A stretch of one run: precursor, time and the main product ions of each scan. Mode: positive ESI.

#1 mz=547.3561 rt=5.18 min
547.3544 999
545.3341 606
540.2636 362
529.3455 382
405.1647 387
387.1840 372
327.0947 316
321.2171 331
299.0814 357
249.1444 331
245.1320 341
230.1446 326
171.1003 398
97.1015 341

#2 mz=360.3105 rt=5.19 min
360.3058 999
338.7206 489
278.0010 381
268.7803 424
266.1174 474
250.0876 798
247.1507 453
232.1603 446
232.0694 819
217.1171 410
163.0774 381
158.0591 503
100.0049 388
97.1015 388

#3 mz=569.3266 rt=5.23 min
569.3292 999
567.3527 897
567.3398 948
566.3629 612
554.3685 693
469.1922 612
436.2606 724
398.8211 714
377.0315 683
352.9570 652
328.1766 612
193.1280 754
172.1024 622
102.0668 836

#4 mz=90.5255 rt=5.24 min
88.8917 48
88.0216 999
87.9905 115
86.0192 341
81.9400 327
79.0159 283

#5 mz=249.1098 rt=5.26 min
249.1102 999
246.1075 129
240.1216 145
237.0629 176
229.0743 123
228.1124 178
206.0444 110
204.0831 126
198.1227 132
189.1101 151
172.0950 123
165.1658 140
136.0723 126
97.9968 110

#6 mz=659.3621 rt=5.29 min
644.3780 440
642.3457 440
623.3395 753
587.3107 522
584.2191 447
526.6974 507
471.2657 679
453.2492 879
413.9308 522
397.2196 999
277.1292 477
228.1332 432
227.1264 879
171.1006 701

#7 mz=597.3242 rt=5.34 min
597.3228 999
595.3370 234
579.4178 155
531.3381 165
494.2275 198
437.2027 193
416.2228 152
285.1156 155
229.1527 157
227.1429 149
215.0616 167
172.0971 157
153.0923 165
133.0998 160

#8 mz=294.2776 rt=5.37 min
294.2761 999
279.2147 124
270.1306 143
265.2578 113
247.1286 132
243.0290 139
241.1914 222
235.0616 169
213.0228 156
209.0975 124
167.1414 113
143.0672 113
139.1093 107
105.0695 139

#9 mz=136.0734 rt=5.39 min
136.0721 999
99.0763 73
92.8793 36

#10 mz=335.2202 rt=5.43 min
335.2190 999
333.2073 270
317.2177 265
304.1297 340
282.1671 300
275.2105 335
247.0927 385
218.0528 330
211.9022 290
168.0017 310
149.1087 425
115.0393 275
101.9469 285
75.0577 380

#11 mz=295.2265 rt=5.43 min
295.2224 999
277.2120 826
277.1268 519
265.1423 711
259.2030 643
242.0917 519
207.1439 509
196.1384 547
195.0956 586
189.1078 547
152.1127 615
147.1158 653
140.0683 615
97.0311 519

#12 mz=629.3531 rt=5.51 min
627.3953 731
607.9639 834
572.2905 618
434.2948 906
417.2176 618
409.2195 659
383.2378 999
369.2250 731
310.1318 628
227.1324 989
223.1041 711
219.1778 690
171.1008 783
156.1174 649

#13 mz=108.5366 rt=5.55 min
98.5119 999
97.5165 432
96.7768 254

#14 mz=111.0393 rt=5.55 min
111.0403 611
109.1399 999
109.0402 529
105.0130 611
101.1196 576
101.0077 552
97.0078 870
89.0195 681
87.0020 729
86.0176 787

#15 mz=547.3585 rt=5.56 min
547.3621 999
545.3439 863
510.0067 241
504.2758 190
468.2139 197
437.1941 217
389.2495 255
361.2397 207
317.1757 187
303.1947 211
240.9458 187
231.1132 214
178.0513 245
109.1037 235

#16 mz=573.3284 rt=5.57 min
555.3233 621
537.2999 820
520.3438 442
415.2387 706
383.2044 614
331.2911 649
257.1496 421
227.1276 999
213.1129 742
202.1372 535
189.1083 671
171.1020 507
153.1222 421
109.0714 464

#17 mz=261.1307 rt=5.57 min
261.1310 999
257.1496 295
243.1422 434
205.0962 401
184.0949 475
177.1241 295
174.0991 483
173.1276 410
163.0070 237
160.9851 360
159.0761 418
158.0922 279
154.9358 295
101.0678 483

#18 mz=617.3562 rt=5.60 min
614.3320 542
600.3275 586
599.3495 551
503.5882 560
429.2414 740
415.2239 999
411.2289 732
255.1064 577
252.0986 577
241.1402 749
200.0759 560
185.1536 534
171.1035 551
149.0968 689

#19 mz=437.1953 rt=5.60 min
437.1946 999
418.3332 377
409.1613 331
377.1573 371
352.0371 331
315.0934 314
299.0992 365
254.1356 320
183.1248 360
179.1086 308
155.1113 388
133.0731 360
121.0965 314
99.0431 371

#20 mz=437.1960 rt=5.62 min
435.2798 810
407.0970 610
393.1819 599
389.2181 652
369.1958 999
365.2297 673
346.7564 610
337.1572 610
333.2006 736
260.0812 736
251.9914 599
249.1495 578
224.0865 599
95.0866 684

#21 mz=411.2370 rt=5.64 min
411.2319 999
409.2206 421
386.1996 394
333.3176 319
319.1792 324
297.0876 335
281.1764 297
258.1257 373
244.1690 297
239.1375 302
189.1572 297
186.1342 330
141.0537 319
133.1006 292

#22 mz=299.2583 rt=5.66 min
297.3518 476
297.3044 415
281.2584 476
258.0844 400
257.1111 561
248.0869 430
238.2531 807
215.1564 484
214.1224 453
199.1827 515
179.1434 407
165.9800 469
121.0988 476
97.0994 999

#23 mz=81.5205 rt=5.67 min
79.0177 999

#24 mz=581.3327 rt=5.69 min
581.3301 999
579.3524 190
533.3835 184
459.3685 224
421.2300 294
409.2303 181
398.2050 196
313.2508 184
301.0249 196
279.2067 196
277.1110 218
206.0797 193
181.1288 184
171.1062 184

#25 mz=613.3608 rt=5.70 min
611.3259 905
598.1447 705
453.2571 729
426.2659 846
387.2315 999
381.2603 740
380.2686 694
317.1654 705
209.1160 681
163.1314 635
163.1136 917
146.1067 893
140.9973 658
109.0611 776

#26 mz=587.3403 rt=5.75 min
569.3305 641
551.3132 280
545.0554 269
535.9175 252
415.2355 675
399.2373 893
397.2147 385
381.2278 320
228.1390 341
227.1266 999
211.1466 266
172.1077 283
171.0994 389
125.0942 528

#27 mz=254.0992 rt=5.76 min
254.0986 999
241.0740 269
235.2028 302
225.1161 252
224.0970 218
195.1392 239
193.2000 243
173.0950 227
172.0960 382
165.1221 239
163.1455 180
147.1192 218
133.0838 193
123.0840 281

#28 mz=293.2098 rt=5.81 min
293.2133 999
291.2016 465
254.1286 190
248.2081 202
247.2037 174
232.9303 193
219.1736 303
177.1287 171
167.0236 180
151.1127 395
146.1061 187
105.0718 307
95.0475 291
91.0528 174

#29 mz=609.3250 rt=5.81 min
609.3261 999
607.3732 711
537.3144 457
379.1010 491
355.1916 483
301.1857 872
274.0865 474
267.1561 491
251.1266 508
250.1257 483
230.1199 508
211.0944 457
191.1471 457
133.1025 466

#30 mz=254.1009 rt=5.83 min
254.0998 999
244.1966 414
244.1080 492
241.1397 414
235.2027 343
219.2110 593
219.1668 343
214.1160 484
180.0942 375
173.0983 336
172.0965 843
151.1427 390
93.0731 429
86.0635 468

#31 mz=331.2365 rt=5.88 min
313.1869 613
311.6898 749
301.0622 772
272.2081 693
271.2070 863
237.2197 636
224.1993 681
207.1224 636
187.1500 920
158.0144 999
150.0596 636
133.1005 636
119.0833 625
83.0200 795

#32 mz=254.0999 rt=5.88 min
254.0995 999
252.1142 472
237.1248 480
219.2130 543
217.1959 629
201.1741 574
189.1654 464
183.1435 456
173.0933 543
172.0966 787
114.0584 606
91.0511 464
85.1061 747
81.0714 496

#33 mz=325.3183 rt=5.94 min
325.3203 999
308.1878 268
305.1865 288
301.9546 263
279.2410 304
260.1147 273
212.0863 299
196.2070 293
185.1308 268
182.1510 258
180.1120 309
159.1200 288
157.1375 360
97.1023 360

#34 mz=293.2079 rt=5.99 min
293.2060 999
277.2318 386
275.1939 558
271.1316 337
264.1743 355
263.1252 355
259.2085 349
257.2197 613
213.0201 337
189.0170 478
183.0890 545
135.0799 337
105.0696 460
89.0603 355

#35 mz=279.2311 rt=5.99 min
279.2278 999
260.1280 467
242.1775 513
240.1414 586
219.2074 742
219.1780 504
201.0999 578
177.1628 504
167.0773 467
165.1069 641
155.1131 605
149.1301 486
131.0823 532
95.0861 568

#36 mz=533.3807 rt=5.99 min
533.3770 999
531.3651 637
527.2680 274
517.3988 293
513.3592 376
419.1979 353
370.2070 256
347.0472 256
328.3572 325
324.1664 307
313.1821 316
278.0766 283
245.1040 251
199.0667 270

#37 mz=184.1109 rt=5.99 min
184.1106 999
178.9987 240
169.0878 205
165.0941 225
160.9993 305
159.9715 320
156.1424 210
143.9986 275
143.1030 250
141.9556 335
107.0721 225
106.0623 235
92.0495 215
84.9576 255

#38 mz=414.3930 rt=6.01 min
414.3929 999
412.2448 103
397.2681 77
362.3197 77
317.2141 79
311.2755 90
309.1709 94
291.1884 75
271.2373 75
263.1389 90
245.1337 78
187.0927 96
186.1286 75
171.1005 85

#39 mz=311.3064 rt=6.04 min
298.1653 840
293.2151 773
284.0982 733
277.1144 799
274.8816 693
268.3025 840
267.1425 986
230.1360 799
213.0940 893
184.2002 786
183.1386 853
170.0701 919
149.0995 826
113.0587 999

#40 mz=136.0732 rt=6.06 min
136.0731 999
125.1243 21
125.0910 52
125.0687 65
125.0354 72
125.0109 203
94.0616 155
79.0540 190

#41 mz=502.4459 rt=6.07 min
502.4473 999
499.3576 217
487.3287 262
484.3181 217
445.2830 217
438.1622 178
330.1835 204
275.9793 210
245.1544 284
225.1616 178
219.0726 194
151.1476 230
125.0776 233
122.1136 262

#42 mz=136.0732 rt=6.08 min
136.0746 999
107.0908 302
98.9843 539
93.0423 180

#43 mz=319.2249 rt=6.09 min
319.2281 999
317.1816 277
317.1179 277
301.2650 358
297.1622 358
240.0909 320
222.0872 255
220.1743 337
219.1724 288
208.2077 255
178.1011 255
161.9646 266
152.1463 434
97.0623 310

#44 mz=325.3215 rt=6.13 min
325.3227 999
323.1378 116
302.1432 133
272.2505 114
255.0875 129
251.0643 229
234.1463 126
233.0585 129
223.1677 129
223.0812 122
186.1180 129
125.1335 161
101.0737 114
93.0695 174

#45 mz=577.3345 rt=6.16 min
577.3297 999
575.3563 946
575.3042 976
426.6940 432
417.2436 386
411.1580 403
357.1432 368
300.1140 327
259.1357 386
198.1203 374
178.1544 333
163.0700 321
139.0794 321
123.0426 327

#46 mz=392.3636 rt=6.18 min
392.3604 999
375.3326 229
349.3591 264
334.1333 211
330.0247 197
327.1668 239
323.0407 204
304.2370 193
277.1697 225
255.1409 193
180.1716 190
177.1659 190
163.1537 204
95.0825 239

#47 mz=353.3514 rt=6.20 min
353.3558 999
351.2757 285
337.2745 392
295.2120 250
269.2708 321
243.1009 236
238.0774 227
230.1380 232
223.0543 317
189.1595 259
155.1258 241
111.1133 321
109.1001 348
89.0586 259

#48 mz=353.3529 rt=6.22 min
353.3547 999
351.1864 195
331.2997 431
331.1670 192
319.2958 181
317.2847 192
313.2885 178
295.2215 215
263.2404 198
186.1691 212
183.0303 215
172.1057 222
119.0832 178
95.0864 205

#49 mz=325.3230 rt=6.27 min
325.3234 999
323.3494 149
241.1377 139
216.1846 165
206.0542 144
161.1341 173
154.1302 152
137.1336 152
135.1109 141
127.1143 165
114.0906 152
112.9911 146
111.1159 139
111.0887 170

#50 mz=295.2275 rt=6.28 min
295.2320 999
278.2178 475
277.2145 774
259.2103 451
252.2129 467
230.0939 516
209.1192 701
177.1693 516
176.9762 475
151.1116 701
147.1224 516
135.1132 467
127.1143 572
95.0840 814

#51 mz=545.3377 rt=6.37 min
545.3449 999
507.4892 577
498.4778 567
462.3071 605
381.6561 634
359.2309 547
357.2215 624
343.2249 672
323.2082 538
273.1097 577
268.1351 596
151.0936 557
108.0538 538
106.9119 864

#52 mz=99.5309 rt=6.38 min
99.5319 999
89.5714 429
87.0028 464

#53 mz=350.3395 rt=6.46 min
350.3399 999
315.2224 107
312.1905 112
277.2084 107
239.0902 103
238.2179 105
235.2049 112
214.9277 127
211.1755 112
207.1758 135
199.1726 118
158.9973 94
139.1515 105
97.1018 127

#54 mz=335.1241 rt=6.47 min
333.1987 728
333.1153 814
322.6644 828
320.2903 742
299.3384 999
279.1616 799
269.2132 757
223.0477 714
220.1768 871
219.1727 771
204.0285 871
165.1297 742
125.0572 799
110.0530 771

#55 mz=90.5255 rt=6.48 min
88.5228 579
86.0173 504
81.5213 520
79.0174 999
77.2943 151

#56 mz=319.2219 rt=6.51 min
319.2251 999
308.1888 317
303.6751 287
299.1499 346
277.0965 297
254.1634 267
254.1095 292
223.1996 237
209.0549 277
191.0976 262
185.1287 307
167.1109 321
149.1303 307
111.1153 262

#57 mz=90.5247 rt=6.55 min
88.0225 999
79.5227 463
79.0209 553

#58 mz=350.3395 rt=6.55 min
350.3388 999
342.0311 206
335.2735 132
321.3174 183
320.2185 129
314.2165 175
291.0171 129
226.2237 152
190.0566 157
183.1423 137
176.8925 160
151.1150 149
135.1211 135
109.1058 149

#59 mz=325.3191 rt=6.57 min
325.3189 999
323.2636 515
307.9226 250
303.2030 235
280.2852 403
252.2675 352
185.0253 240
166.1249 280
126.1355 403
123.1148 321
121.1067 311
113.0958 321
111.0437 255
98.1009 275

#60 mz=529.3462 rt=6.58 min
529.3454 999
527.3370 464
495.3561 372
486.9975 359
467.1874 372
462.1773 379
441.3122 405
392.2375 366
387.2557 901
365.1627 477
289.9330 411
278.2120 359
278.0728 411
246.1162 405

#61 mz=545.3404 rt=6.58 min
545.3440 999
529.3318 339
507.4959 345
501.9935 345
447.2701 502
386.3613 351
385.3471 369
372.1560 612
329.2139 818
181.0471 357
170.1284 424
158.0709 375
133.0920 369
133.0855 472

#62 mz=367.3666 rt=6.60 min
367.3675 999
365.3530 702
365.3112 544
347.2877 544
329.1788 633
308.2649 574
254.1438 594
224.0732 534
195.1420 623
173.0976 504
172.0947 603
141.1214 504
95.0841 514
93.0670 564

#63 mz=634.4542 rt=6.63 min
634.4502 999
631.4188 455
575.3992 358
361.1982 372
349.2006 372
327.1963 351
321.2501 413
315.2666 448
276.1254 510
236.9628 351
191.1093 358
172.0983 351
152.1518 448
97.0274 441

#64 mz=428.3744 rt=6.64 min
428.3751 999
426.3606 313
411.3615 363
356.1492 338
331.1919 333
318.1682 373
285.2789 303
253.1955 507
191.1855 358
184.0733 298
163.1440 303
159.1187 303
144.1006 353
110.1058 293

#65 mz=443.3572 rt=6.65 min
443.3513 999
422.7616 619
410.3531 561
315.1750 571
308.6685 619
269.1888 599
235.1943 695
217.1647 628
191.1067 561
177.1162 599
159.1237 590
153.0508 590
131.0854 590
107.0855 599

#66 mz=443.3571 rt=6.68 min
441.3807 526
441.3226 999
391.3428 676
379.3381 481
325.2749 473
287.2026 466
283.0899 503
221.1319 451
215.1125 548
187.1446 503
159.1160 608
151.1161 503
149.1308 759
116.0953 458

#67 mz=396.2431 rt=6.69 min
396.2435 197
380.2195 310
379.2123 327
342.2173 236
304.2443 184
289.1800 304
211.0264 999
193.0191 524
175.0028 200
121.9996 200
121.0659 184
120.9959 640
102.9842 346
98.0601 249

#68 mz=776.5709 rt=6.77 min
776.5724 846
709.4255 818
605.3877 999
499.4001 749
476.2816 860
473.3141 832
437.1955 763
379.3437 777
378.0901 874
371.1443 999
363.1407 777
315.2363 749
133.0894 999
117.0714 805

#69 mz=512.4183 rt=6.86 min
512.4199 999
496.3994 242
495.3936 619
451.3615 128
397.2773 103
327.2025 172
301.3355 107
221.1365 92
177.1120 116
170.1998 90
134.0922 92
133.0867 407
90.0656 138
85.0377 90

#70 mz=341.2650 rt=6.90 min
341.2640 999
339.3377 169
325.2086 163
301.1987 169
297.2706 166
280.2688 222
268.1149 222
222.1014 144
147.0806 144
135.1168 144
114.0876 144
109.1039 163
101.0571 191
97.0973 166

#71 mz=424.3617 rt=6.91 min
422.3654 865
409.3642 613
409.2798 512
407.3359 982
407.2792 504
341.2747 520
246.0883 546
239.1459 999
219.1572 537
213.0953 529
187.1137 520
143.0862 529
125.0950 571
123.1200 562

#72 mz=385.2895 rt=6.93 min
385.2920 999
383.2809 98
383.2308 117
376.7370 105
365.3478 119
346.7827 98
344.1037 105
338.3652 117
335.1928 98
333.1974 130
277.0584 128
255.1517 121
155.0529 123
105.0670 105

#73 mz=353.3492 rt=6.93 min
353.3518 999
351.2887 275
344.2401 233
331.3029 405
314.6742 230
245.2242 209
203.1426 230
162.9748 206
130.0866 206
123.1188 230
111.1167 230
99.1233 206
97.0460 240
94.0416 240

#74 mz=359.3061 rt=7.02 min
359.3044 999
341.3132 534
326.1970 488
317.1897 534
315.2734 472
300.2777 565
232.2032 503
176.1594 496
173.0986 480
149.1332 519
135.1161 496
131.0852 496
125.0956 759
95.0830 457

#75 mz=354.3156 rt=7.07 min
354.3103 369
352.2462 465
337.2876 329
332.3083 664
331.2988 999
314.2940 409
313.2917 482
296.1884 375
295.2857 551
263.2325 437
262.1159 346
208.0892 403
176.9718 358
123.1146 397

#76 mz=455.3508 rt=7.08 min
455.3467 999
453.4053 348
438.3520 502
437.3322 825
401.3421 381
329.6908 338
247.1684 507
233.1503 521
232.1411 328
229.1560 792
216.1438 343
209.2151 367
207.1751 762
149.1273 430

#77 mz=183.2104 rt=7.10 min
171.0423 39
165.0682 217
139.9851 248
105.0337 999
86.1036 279

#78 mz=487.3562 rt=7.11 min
487.3598 999
423.3227 73
419.3438 80
381.3132 77
323.2000 82
219.1700 140
214.1733 80
191.1355 78
189.1588 73
161.1378 77
147.1142 85
127.1154 100
108.0865 86
99.0504 98

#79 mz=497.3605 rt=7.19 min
497.3609 999
495.3454 494
494.0179 233
387.2854 222
380.3600 233
328.1992 233
279.2419 268
261.2037 245
233.1245 229
217.1268 291
191.0702 295
150.1421 245
134.0883 245
110.9624 225

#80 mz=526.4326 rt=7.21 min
526.4315 776
510.4109 370
509.3993 999
487.3650 454
482.2825 384
329.2096 391
328.2112 370
271.2705 377
248.0711 398
237.0332 489
234.1372 496
175.1266 377
165.0904 461
81.0661 433

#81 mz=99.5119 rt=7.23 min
99.5125 999
98.0110 733

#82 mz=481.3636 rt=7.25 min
481.3635 999
479.3489 290
479.2697 189
465.3854 217
438.2242 156
431.3920 166
429.3092 169
426.0364 159
377.2836 172
365.2702 156
191.1059 159
142.0965 189
135.1286 154
109.1021 166

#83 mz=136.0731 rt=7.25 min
136.0739 999
128.9583 150
118.0655 127
117.9640 175
109.0772 82
93.9593 195

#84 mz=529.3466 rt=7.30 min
529.3486 999
518.3571 424
506.7622 416
321.2478 462
319.2270 431
319.1879 447
313.2178 447
300.2021 500
261.1547 416
233.1132 484
228.1598 447
163.1428 439
153.0644 704
109.0644 469

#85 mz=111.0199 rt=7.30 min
111.0165 954
100.0144 969
97.0091 999

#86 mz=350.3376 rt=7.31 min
350.3396 999
303.3000 178
303.2585 174
292.8653 189
290.2276 214
271.1573 182
265.2316 211
240.0716 160
203.1828 193
167.0538 160
162.0451 272
137.1324 196
98.1049 178
95.0870 156

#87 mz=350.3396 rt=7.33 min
350.3416 966
335.2993 999
334.3061 604
304.3049 582
304.2598 659
304.1939 516
251.1130 516
200.1955 538
182.1912 790
167.1129 538
139.1209 549
133.0906 626
95.0937 681
75.9678 538

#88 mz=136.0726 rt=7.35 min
136.0736 999
79.0573 262

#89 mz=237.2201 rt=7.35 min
234.0720 568
219.2118 999
214.9890 167
212.9474 274
203.1378 313
195.1115 578
177.8540 598
151.1471 392
143.1005 167
136.0498 382
124.0366 470
114.0898 509
97.1013 313
95.0841 617

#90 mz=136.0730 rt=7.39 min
136.0742 999
133.8468 62
133.0567 280
132.9100 21
111.9342 21
103.0074 247
91.0529 189

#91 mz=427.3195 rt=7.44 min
427.3194 999
425.2877 119
410.3653 145
382.3159 213
381.3189 282
371.2913 110
340.2676 121
319.3882 113
311.2296 145
256.1835 108
243.1774 119
201.1635 189
187.1431 108
164.1481 110

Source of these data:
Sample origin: Homo sapiens
Mass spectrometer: maXis
Preparation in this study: Skin swabs extracted; C18 reversed-phase LC-MS/MS, positive mode, maXis qTOF.
Method: C18 reversed-phase, positive mode, maXis
Material: skin swab
Project: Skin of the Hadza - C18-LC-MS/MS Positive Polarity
